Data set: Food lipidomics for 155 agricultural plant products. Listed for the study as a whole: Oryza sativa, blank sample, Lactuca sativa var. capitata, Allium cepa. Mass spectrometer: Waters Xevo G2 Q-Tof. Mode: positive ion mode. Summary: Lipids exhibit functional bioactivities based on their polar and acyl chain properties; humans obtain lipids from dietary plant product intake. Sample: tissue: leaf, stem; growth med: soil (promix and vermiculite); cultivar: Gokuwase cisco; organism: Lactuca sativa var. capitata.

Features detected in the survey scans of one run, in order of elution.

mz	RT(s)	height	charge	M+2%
845.7090	424	3.4e2	-	-
761.5926	424	3.3e2	-	-
782.5715	424	9.8e2	-	-
552.5364	424	9.4e2	-	-
884.7011	424	8.2e2	-	-
905.5435	424	7.5e2	-	-
856.5710	424	5.4e2	-	-
543.4990	424	3.6e2	-	-
942.6580	425	1.3e3	1	-
758.5617	425	1.2e3	-	-
1011.8248	425	9.1e2	1	-
1010.8167	425	8.3e2	-	-
901.7649	425	7.7e2	-	-
789.4493	425	4.9e2	-	-
203.1794	425	4.8e2	-	-
149.0200	425	4.7e2	-	-
840.7184	425	4.0e2	-	-
868.6972	425	3.7e2	-	-
882.6966	426	1.3e3	-	-
1465.9793	426	1.2e3	-	-
898.7377	426	1.1e3	-	-
760.5752	426	8.5e2	-	-
818.6303	426	7.1e2	-	-
237.1133	426	6.4e2	-	-
559.5461	426	6.4e2	-	-
712.4910	426	6.3e2	-	-
896.5292	426	5.1e2	2	-
871.7179	426	5.0e2	-	-
715.5007	426	4.9e2	-	-
917.5366	426	4.4e2	-	-
759.5534	426	4.0e2	-	-
886.7028	426	3.7e2	-	-
883.7106	427	6.0e2	-	-
1447.9644	427	4.8e2	-	-
149.9324	427	4.4e2	-	-
245.2251	427	4.3e2	-	-
205.1929	427	3.2e2	-	-
259.2399	427	3.0e2	-	-
828.6602	427	2.8e2	-	-
1467.0230	428	1.5e3	-	-
576.5755	428	1.3e3	-	-
1465.0274	428	8.0e2	1	-
191.1046	428	6.8e2	-	-
1463.0028	428	5.4e2	-	-
894.5612	428	4.1e2	-	-
869.6919	428	4.0e2	-	-
957.8042	428	3.6e2	-	-
906.5528	428	3.3e2	-	-
918.0684	428	2.9e2	-	-
895.6805	429	1.4e3	1	-
580.4700	429	1.1e3	-	-
904.7437	429	7.7e2	-	-
907.5392	429	5.7e2	-	-
1441.9862	429	5.4e2	-	-
905.7325	429	4.3e2	-	-
190.9553	429	4.3e2	-	-
569.4320	429	4.2e2	-	-
756.5510	430	9.2e2	-	-
919.7541	430	9.2e2	-	-
934.7665	430	7.9e2	-	-
425.8013	430	7.7e2	-	-
188.9548	430	6.5e2	-	-
1469.0017	430	6.5e2	-	-
873.7177	430	4.5e2	-	-
1449.9919	430	3.8e2	-	-
1008.8160	430	3.4e2	-	-
597.4871	430	3.3e2	-	-
766.6500	431	1.5e3	-	-
960.7706	431	7.2e2	-	-
759.5859	431	5.4e2	-	-
621.5910	431	4.6e2	-	-
783.5679	431	4.4e2	-	-
892.5475	431	3.6e2	-	-
688.4940	431	3.2e2	-	-
871.7057	432	6.7e2	-	-
781.5562	432	3.5e2	-	-
155.1164	432	3.2e2	-	-
780.5430	433	8.5e2	-	-
771.6605	433	3.6e2	-	-
139.1217	433	3.6e2	-	-
715.5134	433	3.2e2	-	-
551.4236	434	4.9e2	-	-
898.5525	434	3.6e2	-	-
760.5835	435	8.5e2	-	-
841.7169	435	5.7e2	-	-
509.5318	435	4.8e2	-	-
149.0227	436	7.6e2	-	-
842.6908	436	4.3e2	-	-
863.6396	436	3.2e2	-	-
1447.9870	436	3.1e2	-	-
840.7018	437	1.2e3	-	-
581.5600	437	1.1e3	-	-
915.5506	437	1.0e3	-	-
916.5366	437	9.6e2	-	-
862.6196	437	7.7e2	-	-
544.5018	437	5.5e2	-	-
915.7873	437	4.6e2	-	-
169.1366	437	4.4e2	-	-
850.5902	437	3.4e2	-	-
915.5360	437	7.5e2	2	-
575.4903	437	4.4e2	-	-
663.6230	437	3.1e2	-	-
893.5452	438	8.3e2	-	-
622.6050	438	5.9e2	-	-
1463.9769	438	5.7e2	-	-
982.8013	438	4.6e2	-	-
758.3888	438	2.9e2	-	-
981.2824	438	7.6e2	-	-
917.0404	438	7.3e2	-	-
1038.8696	438	7.1e2	-	-
873.6032	438	5.4e2	-	-
582.5609	438	4.8e2	-	-
782.5486	438	4.3e2	-	-
1463.0019	438	4.0e2	-	-
897.0402	438	3.2e2	-	-
1469.0120	439	4.5e2	-	-
914.5486	439	3.6e2	-	-
713.4901	439	3.6e2	-	-
759.5702	439	8.2e2	-	-
756.5595	439	4.9e2	-	-
691.4986	439	4.6e2	-	-
1465.9901	439	4.5e2	-	-
1003.8496	439	4.4e2	-	-
923.0639	439	3.0e2	-	-
391.2824	439	1.4e3	-	-
1039.8924	439	1.0e3	1	-
889.5466	439	7.8e2	2	-
690.5063	439	5.8e2	-	-
897.5196	439	5.1e2	-	-
907.5271	439	4.8e2	-	-
169.1333	439	4.2e2	-	-
171.1567	439	3.2e2	-	-
916.5421	440	8.8e2	-	-
870.6898	440	7.6e2	-	-
1469.0373	440	6.3e2	-	-
892.5360	440	5.8e2	-	-
871.6683	440	5.7e2	-	-
1443.0036	440	4.4e2	1	-
922.0674	440	4.3e2	2	-
183.1473	440	4.1e2	-	-
876.7745	440	3.6e2	-	-
900.7369	440	3.2e2	-	-
847.7633	440	3.0e2	-	-
758.5710	440	1.5e3	-	-
747.6087	440	7.9e2	-	-
894.5444	440	7.8e2	-	-
188.9567	440	7.0e2	-	-
928.7809	440	5.5e2	-	-
1004.8564	440	5.4e2	-	-
902.0354	440	4.9e2	-	-
279.1584	440	4.2e2	-	-
781.5423	440	4.1e2	-	-
392.2839	440	3.9e2	-	-
190.9527	440	7.8e2	-	-
712.4800	440	6.4e2	-	-
782.5785	440	5.4e2	-	-
171.1403	440	4.6e2	-	-
629.5880	440	3.6e2	-	-
831.7097	441	6.5e2	-	-
1079.9100	441	3.5e2	-	-
630.5845	441	3.1e2	-	-
1039.8708	442	6.1e2	1	-
550.5507	442	5.0e2	-	-
915.5649	442	4.5e2	-	-
167.0317	442	6.4e2	-	-
1465.0009	442	6.2e2	-	-
902.5327	442	5.6e2	-	-
903.7802	442	4.2e2	-	-
905.7849	442	3.3e2	-	-
1468.0410	443	5.5e2	-	-
1081.9290	443	5.4e2	-	-
1080.9225	443	4.4e2	-	-
651.4118	443	3.7e2	-	-
690.5146	443	9.8e2	1	-
895.5563	443	5.9e2	-	-
780.5479	443	5.7e2	-	-
1447.9590	443	5.4e2	-	-
816.6876	443	3.2e2	-	-
786.5938	443	3.1e2	-	-
902.7645	444	1.3e3	-	-
1038.8825	444	1.2e3	-	-
1025.8386	444	9.0e2	1	-
759.5817	444	6.3e2	-	-
597.4836	444	3.5e2	-	-
891.0536	445	1.5e3	1	-
913.6643	445	1.0e3	1	-
873.5766	445	8.4e2	-	-
963.7862	445	5.4e2	-	-
948.7638	445	4.5e2	-	-
796.7532	445	4.1e2	-	-
1442.0125	445	3.3e2	-	-
908.5425	445	3.0e2	-	-
897.6755	446	1.0e3	-	-
1467.0086	446	1.0e3	1	-
906.7569	446	8.5e2	-	-
325.2856	446	6.6e2	-	-
892.5213	446	3.8e2	-	-
547.5464	447	1.4e3	-	-
1009.8297	447	1.1e3	-	-
782.5501	447	9.5e2	-	-
